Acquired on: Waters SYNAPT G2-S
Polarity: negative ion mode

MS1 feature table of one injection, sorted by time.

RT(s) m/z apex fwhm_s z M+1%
499 878.512 3.7e2 12 - -
500 729.344 1.8e3 11 1 37
500 473.180 1.2e3 5 - -
500 304.236 7.7e2 43 - -
500 765.378 5.0e2 12 - -
501 661.357 3.4e3 4 - -
501 485.326 1.8e3 5 - -
501 625.203 1.2e3 6 - -
501 421.169 7.4e2 72 - -
501 755.358 4.3e2 11 - -
501 303.199 3.6e2 6 - -
502 450.261 3.4e3 17 - -
502 507.322 1.8e3 3 - -
502 498.261 1.3e3 14 - -
502 841.505 9.9e2 6 - -
502 516.272 7.2e2 25 - -
502 706.554 5.9e2 21 - -
502 745.340 5.2e2 12 - -
502 724.524 4.5e2 11 - -
502 873.536 4.2e2 18 - -
502 328.235 4.0e2 9 - -
503 459.271 3.5e3 4 - -
503 207.138 8.8e2 8 - -
503 867.506 8.2e2 26 - -
503 193.086 7.7e2 13 - -
503 877.569 7.2e2 9 - -
503 467.321 5.5e2 28 - -
503 900.492 5.3e2 15 - -
503 505.309 5.2e2 10 - -
503 794.567 4.8e2 6 - -
503 552.302 4.8e2 13 - -
503 661.256 4.0e2 10 - -
504 647.339 3.0e3 7 1 31
504 149.061 2.1e3 7 - -
504 528.107 1.8e3 5 - -
504 445.184 1.5e3 7 - -
504 594.278 1.1e3 50 - -
504 481.162 6.2e2 4 - -
504 435.203 4.8e2 22 - -
504 784.503 4.4e2 6 - -
505 1067.538 3.3e3 6 1 59
505 592.264 2.2e3 35 - -
505 640.194 1.0e3 32 - -
505 326.141 9.8e2 5 - -
505 508.267 7.4e2 13 - -
505 180.972 5.6e2 7 - -
505 342.872 4.4e2 19 - -
507 271.206 3.0e3 8 - -
507 307.158 2.4e3 5 - -
507 339.074 2.0e3 5 - -
507 353.232 1.6e3 7 - -
507 715.575 8.3e2 26 - -
507 596.318 7.9e2 10 - -
507 817.501 5.6e2 22 - -
507 614.339 4.8e2 17 - -
507 100.934 4.6e2 15 - -
507 242.943 4.3e2 8 - -
507 316.632 3.8e2 12 - -
507 825.401 3.4e2 6 - -
508 305.179 2.5e3 10 - -
508 194.906 1.5e3 22 - -
508 312.132 9.6e2 56 - -
508 233.119 8.6e2 7 - -
508 772.227 5.7e2 5 - -
508 565.332 5.0e2 21 - -
508 737.347 3.9e2 16 - -
509 307.194 3.2e3 9 1 22
509 334.209 2.3e3 6 - -
509 377.232 1.8e3 8 - -
509 567.291 1.4e3 4 - -
509 766.578 1.2e3 80 - -
509 625.357 1.2e3 3 - -
509 636.253 1.2e3 11 1 39
509 505.255 1.2e3 10 - -
509 274.885 1.0e3 43 - -
509 704.238 9.0e2 8 - -
509 566.287 8.7e2 12 - -
509 612.327 7.6e2 33 - -
509 347.186 7.1e2 10 - -
509 632.316 3.8e2 6 - -
509 815.546 3.7e2 6 - -
509 810.562 3.4e2 11 - -
510 731.271 1.8e3 4 - -
510 529.256 1.6e3 5 - -
510 316.947 8.4e2 8 - -
510 778.553 7.6e2 23 - -
510 952.531 7.4e2 14 - -
510 331.264 4.8e2 8 - -
510 664.194 4.3e2 21 - -
511 317.212 1.2e3 6 - -
511 879.589 1.0e3 20 - -
511 329.249 6.7e2 18 - -
511 464.290 5.8e2 9 - -
511 305.247 4.2e2 17 - -
512 384.220 3.4e3 4 1 13
512 405.065 2.9e3 5 - -
512 185.075 2.9e3 118 - -
512 553.283 1.4e3 4 - -
512 513.285 1.2e3 4 - -
512 455.242 1.1e3 20 - -
512 540.271 9.9e2 15 - -
512 848.470 6.8e2 27 - -
512 377.162 5.8e2 5 - -
512 662.266 4.2e2 15 - -
513 633.358 2.9e3 6 1 39
513 663.274 2.7e3 4 - -
513 1037.530 1.1e3 5 - -
513 261.150 6.0e2 68 - -
513 350.125 5.5e2 5 - -
513 291.162 5.3e2 7 - -
514 711.274 9.5e2 9 - -
514 907.424 8.7e2 4 - -
514 206.898 7.6e2 28 - -
514 999.523 4.6e2 8 - -
514 799.382 4.3e2 13 - -
515 759.204 3.0e3 5 1 39
515 719.213 1.6e3 11 1 47
515 755.261 1.2e3 13 - -
515 823.249 1.1e3 9 - -
515 695.339 7.4e2 11 - -
515 168.989 6.8e2 19 - -
515 879.448 4.6e2 14 - -
515 892.481 4.6e2 11 - -
515 646.332 3.9e2 8 - -
515 995.497 3.9e2 7 - -
516 339.185 3.7e3 5 - -
516 149.061 2.3e3 11 - -
516 433.214 1.2e3 6 - -
516 309.154 1.0e3 18 - -
516 815.381 9.5e2 14 - -
516 557.272 7.2e2 5 - -
516 207.139 6.8e2 12 - -
516 480.323 5.5e2 27 - -
516 180.974 4.5e2 11 - -
516 862.538 4.5e2 14 - -
518 365.140 2.7e3 10 - -
518 898.579 1.1e3 24 - -
518 814.498 1.1e3 21 - -
518 256.846 7.7e2 31 - -
518 716.575 6.0e2 23 - -
518 848.528 5.6e2 29 - -
518 818.517 5.4e2 9 - -
518 499.264 5.4e2 6 - -
518 520.265 4.9e2 8 - -
518 247.136 4.7e2 8 - -
518 859.680 3.8e2 17 - -
519 333.207 1.9e3 7 - -
519 810.524 1.8e3 24 - -
519 183.012 1.0e3 9 - -
519 518.252 9.2e2 15 - -
519 437.069 9.0e2 9 - -
519 866.460 7.4e2 16 1 62
519 842.468 5.5e2 7 - -
519 968.541 5.2e2 10 - -
519 608.318 4.2e2 13 - -
520 463.289 2.3e3 30 - -
520 542.287 1.9e3 9 1 34
520 898.489 7.7e2 24 1 67
520 814.531 4.1e2 7 - -
521 383.210 2.1e3 5 - -
521 663.274 1.3e3 5 - -
521 529.115 8.2e2 7 - -
521 878.508 8.0e2 26 - -
521 118.927 6.8e2 31 - -
521 552.309 6.0e2 23 - -
521 248.581 5.9e2 23 - -
521 160.936 5.6e2 12 - -
521 199.592 5.3e2 50 - -
521 842.529 5.2e2 18 - -
522 233.155 1.9e3 9 - -
522 205.160 1.7e3 6 - -
522 898.574 1.1e3 53 1 65
522 876.567 1.0e3 12 - -
522 900.510 8.8e2 24 - -
522 926.510 7.5e2 22 - -
523 351.218 2.5e3 4 - -
523 251.129 2.2e3 5 - -
523 99.926 2.0e3 83 - -
523 385.172 1.5e3 88 - -
523 772.639 1.0e3 71 - -
523 970.500 8.6e2 22 - -
523 469.255 8.4e2 14 - -
523 903.583 8.0e2 24 - -
523 870.544 6.5e2 36 - -
523 819.574 5.3e2 16 - -
523 969.549 4.8e2 4 - -
523 733.548 4.7e2 10 - -
524 299.159 9.9e2 10 - -
524 538.314 8.9e2 47 - -
524 952.523 8.1e2 24 - -
524 530.321 7.8e2 48 - -
524 909.549 6.9e2 15 - -
524 517.257 6.7e2 15 - -
524 723.513 6.6e2 27 - -
524 467.305 6.0e2 10 - -
524 693.623 5.3e2 17 - -
524 750.582 4.2e2 15 - -
524 632.317 4.1e2 7 - -
524 711.369 4.0e2 12 - -
525 639.291 2.0e3 7 1 42
